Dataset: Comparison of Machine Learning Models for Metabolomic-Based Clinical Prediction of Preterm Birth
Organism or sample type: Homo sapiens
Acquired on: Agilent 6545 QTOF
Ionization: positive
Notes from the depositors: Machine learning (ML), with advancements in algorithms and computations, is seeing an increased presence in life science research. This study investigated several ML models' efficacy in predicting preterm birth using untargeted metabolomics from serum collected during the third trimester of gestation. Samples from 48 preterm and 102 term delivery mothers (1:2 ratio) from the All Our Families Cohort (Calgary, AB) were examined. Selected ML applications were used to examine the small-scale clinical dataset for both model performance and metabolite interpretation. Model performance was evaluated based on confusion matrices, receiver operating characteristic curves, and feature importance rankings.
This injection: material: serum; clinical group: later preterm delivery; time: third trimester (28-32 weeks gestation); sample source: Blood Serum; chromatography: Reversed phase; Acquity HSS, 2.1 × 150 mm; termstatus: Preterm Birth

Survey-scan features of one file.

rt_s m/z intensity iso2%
352 188.000 2.3e3 -
352 291.119 1.9e3 -
352 191.128 1.8e3 -
352 155.038 1.4e3 -
352 576.393 9.1e2 -
352 239.088 2.2e3 -
352 582.352 2.1e3 -
352 237.109 1.9e3 -
352 203.066 1.8e3 -
352 290.044 1.1e3 -
352 351.134 2.4e3 -
352 156.067 8.8e2 -
353 329.192 3.6e3 -
353 507.276 3.0e3 -
353 267.119 2.1e3 -
353 295.114 1.0e3 -
353 253.104 8.7e2 -
353 241.104 5.0e3 -
353 239.124 4.7e3 -
354 283.151 1.9e3 -
354 265.103 1.3e3 -
354 245.114 8.6e2 -
354 367.134 7.9e2 -
354 179.598 9.7e2 -
354 259.151 1.7e3 -
354 105.051 1.5e3 -
354 405.229 8.0e2 -
355 221.114 4.5e3 -
355 338.185 2.0e3 -
355 268.180 1.3e3 -
355 156.138 4.4e3 -
355 363.272 1.2e3 -
355 224.161 1.1e3 -
356 273.166 6.1e3 -
356 551.302 2.5e3 -
356 243.119 7.9e2 -
357 625.375 5.7e3 6
357 179.104 4.3e3 -
357 285.166 3.8e3 -
357 149.060 1.8e3 -
357 211.095 8.6e2 -
358 389.213 1.0e3 -
358 251.161 8.0e2 -
358 464.189 9.6e2 -
358 327.177 1.3e3 -
359 152.016 5.5e3 -
359 287.182 1.1e3 -
359 115.998 1.3e3 -
359 157.122 1.2e3 -
360 195.099 3.1e3 -
360 243.156 2.4e3 -
360 139.111 1.9e3 -
360 326.192 1.1e3 -
360 343.172 9.1e2 -
360 246.196 9.1e2 -
360 217.080 8.9e2 -
360 288.148 3.6e3 -
360 144.138 1.3e3 -
360 262.141 8.9e2 -
361 209.078 8.7e2 -
361 346.195 2.6e3 -
361 595.328 1.8e3 -
361 224.212 4.2e3 -
361 669.401 2.9e3 -
361 295.150 1.9e3 -
362 265.188 1.2e3 -
362 346.696 8.2e2 -
362 464.289 3.4e3 -
362 257.135 9.3e2 -
362 458.331 1.3e3 -
363 149.023 1.7e3 -
363 271.150 3.8e3 -
363 338.185 2.0e3 -
363 368.710 9.3e2 -
364 181.122 2.7e3 -
364 639.354 1.2e3 -
364 321.129 8.6e2 -
364 247.129 8.0e2 -
364 713.427 1.3e3 -
365 352.172 1.1e3 -
365 368.208 2.5e3 -
365 223.093 1.5e3 -
365 295.248 1.3e3 -
365 111.080 1.1e3 -
365 163.567 4.3e3 -
365 313.161 2.1e3 -
365 380.195 1.7e3 -
365 261.108 1.3e3 -
366 291.117 5.8e3 -
366 247.153 4.7e3 -
366 143.054 3.6e3 -
366 317.192 3.3e3 -
366 285.100 2.2e3 -
366 215.058 1.1e3 -
366 537.262 9.4e2 -
366 235.130 2.2e3 -
366 387.198 8.3e2 -
367 251.125 1.5e3 -
367 236.126 1.2e3 -
367 390.723 8.4e2 -
367 289.140 8.4e2 -
367 502.357 1.5e3 -
368 271.147 3.5e3 -
368 287.145 1.4e3 -
368 172.133 1.1e3 -
368 255.120 3.9e3 -
368 390.221 2.0e3 -
368 217.142 8.5e2 -
368 192.100 1.3e3 -
369 225.109 4.3e3 -
369 433.239 1.8e3 -
369 461.270 8.2e2 -
369 315.177 1.6e3 -
369 339.176 1.4e3 -
369 141.554 1.1e3 -
369 185.116 1.1e3 -
370 301.161 9.4e2 -
370 287.182 1.1e3 -
371 412.234 1.5e3 -
371 546.383 1.3e3 -
371 375.198 9.1e2 -
371 227.059 1.3e3 -
372 211.094 3.5e3 -
372 233.075 1.8e3 -
372 347.159 9.1e2 -
372 125.096 8.5e2 -
372 303.119 3.7e3 -
372 208.094 1.3e3 -
372 171.101 1.1e3 -
372 134.546 1.4e3 -
372 342.187 1.1e3 -
373 233.114 2.2e3 -
373 477.265 2.1e3 -
373 265.140 2.1e3 -
374 361.218 2.0e3 -
374 434.247 1.4e3 -
374 397.212 8.3e2 -
374 236.128 9.8e2 -
375 590.409 1.0e3 -
375 221.114 5.1e3 -
376 237.109 2.8e3 -
376 521.291 2.4e3 -
376 341.191 9.9e2 -
376 456.260 9.3e2 -
376 331.171 7.9e2 -
377 205.131 8.1e2 -
377 231.098 1.1e3 -
377 308.175 8.6e2 -
378 205.083 1.9e3 -
378 359.202 8.4e2 -
378 355.171 1.2e3 -
378 264.156 1.6e3 -
378 330.169 8.8e2 -
378 275.124 8.1e2 -
379 267.120 3.3e3 -
379 291.119 1.7e3 -
379 105.033 8.4e2 -
380 242.175 1.1e3 -
380 285.166 1.1e3 -
380 499.250 2.1e3 -
380 223.093 1.7e3 -
380 149.059 1.2e3 -
380 341.156 7.9e2 -
381 261.109 4.9e3 -
381 683.417 4.9e3 -
381 565.317 2.2e3 -
381 339.176 1.5e3 -
381 247.129 1.4e3 -
381 247.093 1.1e3 -
381 405.244 9.7e2 -
381 353.203 4.0e3 -
381 363.215 1.2e3 -
382 684.420 1.4e3 -
382 364.224 7.9e2 -
383 209.114 4.2e3 -
383 222.146 3.2e3 -
383 299.145 1.5e3 -
383 230.174 1.4e3 -
383 353.704 1.3e3 -
383 235.094 2.4e3 -
383 212.163 1.9e3 -
383 279.156 1.8e3 -
384 375.216 4.3e3 -
384 609.343 2.0e3 -
384 190.086 8.4e2 -
385 727.443 2.0e3 -
385 375.718 1.5e3 -
386 252.122 2.3e3 -
386 293.135 2.6e3 -
387 134.096 2.6e3 -
387 277.140 1.7e3 -
387 303.162 1.6e3 -
387 653.369 1.6e3 -
387 122.096 1.7e3 -
387 394.751 8.5e2 -
387 397.229 4.4e3 -
387 243.156 3.9e3 -
387 771.469 1.1e3 -
388 268.224 3.6e3 -
388 195.099 8.5e2 -
388 250.141 2.5e3 -
388 341.193 9.8e2 -
388 309.129 8.8e2 -
388 386.238 7.9e2 -
389 433.276 5.3e3 -
389 419.242 3.4e3 -
389 416.764 9.1e2 -
389 340.208 3.7e3 -
389 697.395 9.1e2 -
390 367.135 3.4e3 -
390 241.104 8.3e2 -
390 360.193 8.2e2 -
390 202.216 1.5e3 -
390 251.161 1.0e3 -
390 419.744 1.3e3 -
391 339.176 4.3e3 -
391 216.195 1.1e3 -
391 214.143 2.7e3 -
392 441.255 2.6e3 -
392 219.174 7.9e2 -
393 287.182 3.1e3 -
393 382.206 1.2e3 -
393 290.268 8.5e2 -
393 237.145 3.0e3 -
394 516.372 9.0e2 -
394 463.268 1.9e3 -
394 291.119 1.6e3 -
394 404.219 1.3e3 -
395 121.088 3.1e3 -
395 485.281 1.4e3 -
395 205.122 1.7e3 -
396 122.096 1.8e3 -
396 263.124 2.7e3 -
396 236.161 9.9e2 -
396 295.150 6.5e3 -
396 387.233 8.4e2 -
397 267.119 1.4e3 -
397 426.231 1.1e3 -
397 278.136 8.9e2 -
397 193.120 6.1e3 -
397 305.133 2.2e3 -
397 507.294 9.6e2 -
397 261.169 3.7e3 -
397 243.158 3.6e3 -
397 170.575 2.4e3 -
397 150.062 1.1e3 -
397 448.245 8.0e2 -
398 214.143 3.1e3 -
398 560.398 9.9e2 -
399 604.424 8.4e2 -
399 256.189 1.4e3 -
399 269.114 1.2e3 -
400 278.171 1.7e3 -
400 369.142 9.3e2 -
400 281.135 1.2e3 -
400 231.098 9.3e2 -
401 315.119 1.2e3 -
401 257.135 1.7e3 -
401 311.146 9.3e2 -
402 352.200 2.0e3 -
402 252.242 8.3e2 -
402 285.166 2.1e3 -
402 183.101 1.7e3 -
402 313.161 1.6e3 -
402 170.154 4.2e3 -
403 248.128 1.2e3 -
403 123.080 1.2e3 -
403 349.219 7.9e2 -
404 697.433 6.0e3 -
404 535.306 1.1e3 -
404 376.237 1.1e3 -
404 491.281 8.0e2 -
404 360.211 4.6e3 -
404 237.109 2.1e3 -
404 271.114 1.9e3 -
405 741.458 2.7e3 -
405 698.436 1.5e3 -
405 142.976 1.0e3 -
405 264.113 1.0e3 -
405 371.233 8.8e2 -
405 208.133 1.1e3 -
406 301.161 2.7e3 -
406 406.218 1.2e3 -
406 269.171 1.0e3 -
406 382.224 6.3e3 -
406 579.333 1.5e3 -
406 247.129 1.2e3 -
406 297.130 5.1e3 -
406 393.245 9.1e2 -
407 419.259 3.4e3 -
407 237.145 2.6e3 -
407 323.182 1.9e3 -
407 261.108 2.4e3 -
407 785.485 1.4e3 -
407 158.153 1.0e3 -
407 379.746 9.0e2 -
407 623.359 1.4e3 -
407 334.236 8.1e2 -
408 404.237 6.4e3 -
408 423.772 1.2e3 -
408 415.259 9.7e2 -
408 401.759 1.1e3 -
408 112.059 8.9e2 -
409 251.124 1.4e3 -
409 193.120 5.2e3 -
409 267.119 3.7e3 -
409 329.192 2.1e3 -
409 426.250 5.9e3 -
409 345.187 2.2e3 -
409 249.145 1.9e3 -
409 667.385 1.4e3 -
409 277.104 1.1e3 -
410 448.263 4.8e3 -
410 126.549 1.5e3 -
410 217.081 1.3e3 -
410 231.098 9.8e2 -
410 212.127 8.7e2 -
410 445.785 1.3e3 -
411 234.109 9.9e2 -
411 437.272 9.7e2 -
411 155.106 8.8e2 -
411 463.286 1.8e3 -
411 373.218 1.2e3 -
411 271.189 1.2e3 -
411 164.077 1.1e3 -
411 292.189 1.1e3 -
411 219.174 1.1e3 -
411 448.764 2.1e3 -
411 777.691 9.3e2 -
411 289.200 8.6e2 -
412 467.798 9.9e2 -
412 711.411 9.4e2 -
412 470.276 3.8e3 -
412 492.791 1.2e3 -
413 389.213 3.1e3 -
413 205.120 9.3e2 -
414 242.175 3.3e3 -
414 492.289 2.8e3 -
414 263.161 1.6e3 -
414 411.227 1.5e3 -
414 337.124 8.7e2 -
414 293.171 1.4e3 -
415 514.302 1.9e3 -
415 262.141 1.0e3 -
415 301.197 1.4e3 -
415 219.097 1.1e3 -
415 473.234 8.7e2 -
415 223.131 8.3e2 -
415 507.311 8.2e2 -
415 195.138 2.7e3 -
415 302.044 1.4e3 -
415 230.174 1.4e3 -
415 296.211 1.2e3 -
416 443.194 4.8e3 -
416 125.096 4.2e3 -
416 157.122 3.6e3 -
416 203.127 2.3e3 -
416 142.056 2.0e3 -
416 153.091 1.9e3 -
416 287.080 1.6e3 -
416 271.151 1.5e3 -
416 298.073 1.1e3 -
416 465.175 8.7e2 -
416 91.054 8.3e2 -
416 348.206 7.9e2 -
416 112.036 2.6e3 -
416 282.100 2.3e3 -
416 471.192 1.4e3 -
416 288.154 1.1e3 -
416 167.065 9.1e2 -
416 458.158 8.0e2 -
416 132.549 4.3e3 -
416 107.086 1.6e3 -
416 490.273 9.2e2 -
417 135.080 2.2e3 -
417 212.020 2.0e3 -
417 198.185 1.5e3 -
417 209.117 3.7e3 -
417 223.094 2.7e3 -
417 241.119 1.8e3 -
417 536.315 1.3e3 -
417 439.192 1.0e3 -
417 433.239 2.2e3 -
417 251.161 3.6e3 -
418 295.150 2.7e3 -
418 423.197 2.2e3 -
418 355.208 1.4e3 -
418 558.328 8.8e2 -
418 158.153 8.8e2 -
418 137.523 2.5e3 -
418 195.065 9.3e2 -
418 117.009 9.8e2 -
418 252.160 9.8e2 -
418 283.114 9.3e2 -
419 279.038 2.2e3 -
419 455.253 1.2e3 -
419 193.120 2.7e3 -
419 316.247 8.9e2 -
419 263.134 2.0e3 -
420 337.161 4.3e3 -
